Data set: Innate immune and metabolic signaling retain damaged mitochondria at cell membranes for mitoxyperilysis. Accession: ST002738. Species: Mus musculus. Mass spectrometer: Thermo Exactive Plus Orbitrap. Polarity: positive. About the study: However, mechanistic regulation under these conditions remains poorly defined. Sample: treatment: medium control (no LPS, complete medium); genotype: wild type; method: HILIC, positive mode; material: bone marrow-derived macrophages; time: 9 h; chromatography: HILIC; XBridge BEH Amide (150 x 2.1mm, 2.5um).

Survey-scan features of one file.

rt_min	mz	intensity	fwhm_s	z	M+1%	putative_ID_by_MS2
0.12	85.0395	2.8e7	9	1	3
0.12	101.0708	6.7e6	12	1	4	C4H9N2O+
0.12	100.0629	6.4e6	9	1	5
0.12	84.0555	6.3e6	7	-	-
0.12	164.1361	4.5e6	280	-	-
0.12	149.0819	4.2e6	9	-	-
0.12	72.0681	4.2e6	9	-	-
1.05	124.0867	3.2e8	16	1	8
1.05	123.0790	1.6e8	16	1	7
1.05	82.0524	1.2e8	16	1	5
1.05	81.0447	4.3e7	25	1	4
1.05	85.0395	2.9e7	16	1	3
1.05	271.2624	2.6e7	56	1	18	C17H35O2+
1.05	98.0712	1.6e7	19	1	4	C4H8N3+
1.05	163.0977	1.5e7	39	1	8	C8H11N4+
1.05	167.0925	1.4e7	9	1	6
1.05	99.0552	1.1e7	25	1	4
1.05	149.0820	1.1e7	12	1	8
1.05	60.0446	9.3e6	25	-	-
1.05	176.1054	8.8e6	9	1	9
1.05	179.0925	8.7e6	16	1	8	C8H11N4O+
1.05	67.0291	8.4e6	9	-	-
1.05	135.0789	7.9e6	9	1	6
1.05	140.0817	7.9e6	30	1	6	C6H10N3O+
1.05	297.2779	6.8e6	56	1	18
1.05	161.0820	5.2e6	16	1	8
1.05	100.0630	5.1e6	16	-	-
1.05	94.0525	4.4e6	9	-	-
1.05	98.0474	3.9e6	16	1	4
1.09	139.0739	6.8e6	28	1	5
1.09	107.0603	4.3e6	16	-	-
1.55	70.0651	5.3e6	216	-	-
1.83	176.1054	6.8e6	16	1	7
1.83	135.0789	4.2e6	19	-	-
1.86	84.0555	5.2e6	19	-	-
1.86	67.0291	4.3e6	25	-	-
2.52	83.0602	1.0e7	74	-	-	C4H7N2+
2.56	124.0833	8.9e6	51	-	-
2.56	83.0558	4.8e6	49	-	-
2.56	135.0789	4.2e6	21	-	-
